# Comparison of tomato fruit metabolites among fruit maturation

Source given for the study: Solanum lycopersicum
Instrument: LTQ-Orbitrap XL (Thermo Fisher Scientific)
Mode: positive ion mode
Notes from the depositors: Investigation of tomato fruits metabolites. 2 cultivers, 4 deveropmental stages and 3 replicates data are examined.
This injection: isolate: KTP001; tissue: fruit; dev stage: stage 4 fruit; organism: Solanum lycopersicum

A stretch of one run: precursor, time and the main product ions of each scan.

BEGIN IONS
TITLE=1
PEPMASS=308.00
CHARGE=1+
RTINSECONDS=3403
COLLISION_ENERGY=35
307.90 100
279.94 89
243.94 45
265.91 35
201.95 14
290.12 8
244.92 6
208.96 4
280.99 3
207.99 3
174.93 2
291.12 1
289.14 1
273.16 1
267.00 1
END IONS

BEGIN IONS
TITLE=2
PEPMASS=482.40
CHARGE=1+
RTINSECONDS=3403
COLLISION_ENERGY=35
465.02 100
283.11 62
END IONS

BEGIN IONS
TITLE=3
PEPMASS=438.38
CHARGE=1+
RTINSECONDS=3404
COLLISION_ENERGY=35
420.98 100
239.05 20
END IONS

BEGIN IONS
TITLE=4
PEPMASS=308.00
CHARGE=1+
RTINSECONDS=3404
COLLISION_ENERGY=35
307.92 100
279.88 75
243.91 41
265.83 34
201.90 11
289.97 9
245.01 6
208.01 4
208.99 4
280.93 2
291.03 2
174.80 2
179.96 2
266.88 1
215.79 1
299.08 1
273.09 1
262.20 1
END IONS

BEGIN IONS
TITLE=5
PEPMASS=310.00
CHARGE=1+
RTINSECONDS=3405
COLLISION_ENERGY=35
309.92 100
281.87 80
267.82 39
245.94 28
291.99 16
243.94 14
203.81 7
201.89 5
246.97 4
245.15 3
113.87 3
209.07 3
207.91 2
274.07 2
176.81 2
209.95 1
211.03 1
292.81 1
239.92 1
268.99 1
224.96 1
END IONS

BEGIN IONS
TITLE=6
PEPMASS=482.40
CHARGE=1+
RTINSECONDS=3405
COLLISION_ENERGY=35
464.99 100
283.07 64
END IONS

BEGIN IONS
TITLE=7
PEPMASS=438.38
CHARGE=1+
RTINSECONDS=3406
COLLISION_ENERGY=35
421.00 100
239.07 18
END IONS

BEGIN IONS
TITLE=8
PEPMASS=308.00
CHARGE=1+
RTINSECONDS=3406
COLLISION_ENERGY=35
307.88 100
279.90 90
243.93 49
265.76 39
201.91 13
290.13 6
245.04 5
207.95 4
209.04 3
174.88 2
291.08 2
281.03 2
272.08 1
289.51 1
266.86 1
180.02 1
105.99 1
178.93 1
222.74 1
END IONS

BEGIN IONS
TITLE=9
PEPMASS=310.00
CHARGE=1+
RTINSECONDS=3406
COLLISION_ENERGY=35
309.89 100
281.90 89
267.85 33
245.95 28
291.95 18
243.98 14
203.81 7
245.19 4
247.04 4
207.93 2
201.95 2
209.00 2
209.90 2
113.91 2
273.93 1
263.86 1
268.92 1
176.94 1
239.86 1
293.16 1
275.02 1
180.04 1
END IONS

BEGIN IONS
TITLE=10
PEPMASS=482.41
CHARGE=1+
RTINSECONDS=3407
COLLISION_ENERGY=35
465.01 100
283.12 66
END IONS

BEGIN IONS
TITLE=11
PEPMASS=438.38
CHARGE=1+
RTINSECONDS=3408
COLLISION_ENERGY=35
420.99 100
239.12 20
END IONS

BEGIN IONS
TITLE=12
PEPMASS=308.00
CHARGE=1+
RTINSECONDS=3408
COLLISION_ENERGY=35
307.90 100
279.92 81
243.93 45
265.83 30
201.89 12
290.13 7
245.03 6
208.00 4
209.00 4
174.85 3
179.86 2
281.02 2
289.29 1
215.94 1
273.19 1
266.88 1
END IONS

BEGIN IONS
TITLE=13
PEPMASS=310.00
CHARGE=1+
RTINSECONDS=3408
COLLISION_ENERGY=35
309.91 100
281.87 83
267.81 36
245.85 33
291.98 18
243.94 16
203.82 8
201.84 4
246.98 3
208.07 3
209.01 2
210.92 2
179.88 2
113.86 1
282.88 1
176.78 1
264.26 1
291.34 1
269.00 1
274.16 1
224.85 1
239.87 1
174.95 1
END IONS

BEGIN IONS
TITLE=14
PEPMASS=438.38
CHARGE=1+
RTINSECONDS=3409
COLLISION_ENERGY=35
420.99 100
239.06 21
END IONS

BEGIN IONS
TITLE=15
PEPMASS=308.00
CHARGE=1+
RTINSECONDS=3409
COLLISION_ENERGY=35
307.88 100
279.92 80
243.94 46
265.85 38
201.83 15
290.08 8
244.98 7
208.99 5
208.00 4
291.00 3
281.02 2
174.86 2
289.08 1
272.94 1
223.07 1
271.94 1
238.02 1
END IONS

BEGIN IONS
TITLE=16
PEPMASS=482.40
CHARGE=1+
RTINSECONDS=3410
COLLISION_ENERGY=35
465.02 100
283.12 62
177.00 1
END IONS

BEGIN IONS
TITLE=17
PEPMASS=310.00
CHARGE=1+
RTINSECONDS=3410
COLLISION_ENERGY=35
309.88 100
281.88 81
267.81 38
246.00 26
292.07 14
243.92 13
203.81 7
201.97 4
245.14 4
209.06 3
247.03 3
268.93 2
207.89 2
210.01 1
211.00 1
113.84 1
176.96 1
240.01 1
283.00 1
291.07 1
179.98 1
252.18 1
END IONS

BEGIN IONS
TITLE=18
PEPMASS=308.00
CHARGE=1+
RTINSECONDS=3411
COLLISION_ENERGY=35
307.87 100
279.89 79
243.97 40
265.83 35
201.88 10
290.16 7
244.95 7
207.99 3
208.95 3
174.98 2
291.09 2
271.75 2
280.82 2
272.86 1
215.75 1
238.02 1
289.26 1
END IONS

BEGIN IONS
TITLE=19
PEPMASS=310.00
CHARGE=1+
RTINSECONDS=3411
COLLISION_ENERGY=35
309.90 100
281.87 84
267.82 33
245.90 29
243.98 16
291.99 14
203.92 8
201.96 4
247.04 3
245.21 3
209.01 2
208.04 2
268.97 2
179.93 1
176.95 1
113.96 1
274.04 1
211.13 1
210.01 1
239.92 1
250.16 1
END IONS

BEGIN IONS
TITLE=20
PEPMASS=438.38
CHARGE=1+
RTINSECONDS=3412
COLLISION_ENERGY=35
420.96 100
239.09 19
END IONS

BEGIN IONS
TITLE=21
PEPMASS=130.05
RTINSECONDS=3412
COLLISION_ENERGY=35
129.85 100
83.84 27
111.97 1
101.95 1
END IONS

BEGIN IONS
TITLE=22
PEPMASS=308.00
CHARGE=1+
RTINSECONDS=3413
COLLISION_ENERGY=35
307.88 100
279.89 83
243.94 46
265.79 42
201.93 13
289.99 8
245.01 7
209.03 4
207.91 3
291.02 3
267.00 2
238.07 2
180.03 2
174.88 1
222.84 1
280.90 1
END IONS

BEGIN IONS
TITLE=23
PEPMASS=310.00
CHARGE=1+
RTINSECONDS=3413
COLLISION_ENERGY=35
309.93 100
281.91 84
267.90 34
245.96 31
291.91 16
243.94 15
203.87 9
245.18 4
247.00 3
201.98 3
174.99 2
209.98 2
274.20 2
208.13 2
211.05 2
176.87 2
283.05 1
208.98 1
268.97 1
113.96 1
239.89 1
264.10 1
END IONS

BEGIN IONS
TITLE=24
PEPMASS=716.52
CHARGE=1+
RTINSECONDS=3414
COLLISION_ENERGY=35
575.37 100
END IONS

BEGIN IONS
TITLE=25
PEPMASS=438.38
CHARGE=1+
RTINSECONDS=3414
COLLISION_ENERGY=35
420.99 100
239.06 19
END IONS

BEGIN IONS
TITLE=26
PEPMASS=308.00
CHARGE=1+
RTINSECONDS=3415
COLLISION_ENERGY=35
307.94 100
279.92 75
243.90 42
265.81 37
201.89 11
289.98 7
245.07 7
208.03 4
209.06 3
174.81 2
179.92 1
280.94 1
222.91 1
272.28 1
266.73 1
291.06 1
END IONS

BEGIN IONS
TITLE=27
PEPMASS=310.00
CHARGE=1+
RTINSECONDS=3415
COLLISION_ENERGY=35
309.91 100
281.88 86
267.84 35
245.95 27
291.98 18
243.93 16
203.93 8
245.24 5
246.98 4
201.99 3
208.92 3
207.91 2
113.94 2
210.93 2
292.96 1
239.92 1
268.78 1
224.86 1
241.99 1
274.06 1
180.10 1
176.96 1
END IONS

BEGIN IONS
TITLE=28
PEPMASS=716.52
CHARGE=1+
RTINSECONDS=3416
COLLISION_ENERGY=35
575.34 100
END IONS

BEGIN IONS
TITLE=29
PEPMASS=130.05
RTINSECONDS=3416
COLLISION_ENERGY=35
129.88 100
83.83 21
101.88 1
END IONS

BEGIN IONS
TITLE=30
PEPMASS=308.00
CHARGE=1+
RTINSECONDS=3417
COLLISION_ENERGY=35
307.91 100
279.89 79
243.91 44
265.87 34
201.93 13
290.01 5
244.98 5
209.02 4
208.03 3
281.08 3
174.84 2
291.02 1
237.94 1
179.97 1
216.04 1
289.33 1
248.97 1
266.88 1
END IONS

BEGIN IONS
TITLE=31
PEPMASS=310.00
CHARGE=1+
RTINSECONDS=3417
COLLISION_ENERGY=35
309.82 100
281.88 75
267.83 35
245.90 33
243.92 16
292.04 16
203.94 7
201.86 4
247.01 3
208.03 2
209.14 1
268.92 1
159.94 1
176.93 1
210.96 1
113.89 1
273.86 1
252.01 1
210.11 1
224.75 1
239.83 1
263.93 1
179.95 1
181.98 1
END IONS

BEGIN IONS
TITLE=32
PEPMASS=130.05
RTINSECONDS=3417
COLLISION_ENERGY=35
129.80 100
83.83 26
101.86 1
111.93 1
109.92 1
112.84 1
END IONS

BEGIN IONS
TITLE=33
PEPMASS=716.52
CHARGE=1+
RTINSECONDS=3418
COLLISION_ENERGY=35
575.37 100
END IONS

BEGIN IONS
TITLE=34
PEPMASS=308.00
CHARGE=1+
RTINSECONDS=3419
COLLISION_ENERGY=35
307.94 100
279.89 88
243.92 46
265.82 38
201.86 14
244.95 8
290.12 8
209.04 4
207.91 4
174.86 3
280.99 3
289.41 2
222.91 2
291.03 1
267.03 1
238.01 1
105.94 1
273.18 1
END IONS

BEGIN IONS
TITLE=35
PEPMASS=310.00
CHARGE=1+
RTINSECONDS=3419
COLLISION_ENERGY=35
309.88 100
281.89 80
267.86 36
246.01 28
243.89 15
291.99 14
203.89 8
246.97 5
245.22 4
201.86 4
208.96 2
207.99 2
176.78 2
113.98 2
268.86 1
239.84 1
274.02 1
210.04 1
224.82 1
210.97 1
165.87 1
241.97 1
282.74 1
END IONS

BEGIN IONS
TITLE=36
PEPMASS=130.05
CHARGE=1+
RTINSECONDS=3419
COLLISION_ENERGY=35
129.83 100
83.81 26
101.94 1
111.94 1
END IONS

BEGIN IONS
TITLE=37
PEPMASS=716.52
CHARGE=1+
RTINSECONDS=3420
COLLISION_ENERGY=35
575.33 100
END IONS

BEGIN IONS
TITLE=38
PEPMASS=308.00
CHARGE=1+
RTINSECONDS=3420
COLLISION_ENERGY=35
307.91 100
279.89 84
243.93 45
265.86 35
201.87 13
290.06 7
244.98 6
208.89 4
207.93 3
174.89 3
280.99 2
291.03 2
180.02 1
272.80 1
272.01 1
222.90 1
266.88 1
END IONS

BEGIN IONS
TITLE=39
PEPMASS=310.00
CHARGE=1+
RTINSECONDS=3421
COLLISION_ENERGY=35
309.92 100
281.94 89
267.85 36
245.90 32
244.02 16
292.02 16
203.82 10
246.95 5
202.04 3
208.00 3
208.96 2
273.79 2
176.82 2
113.92 1
239.83 1
268.96 1
210.02 1
END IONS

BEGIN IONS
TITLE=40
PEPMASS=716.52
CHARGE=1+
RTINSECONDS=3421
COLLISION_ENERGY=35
575.39 100
END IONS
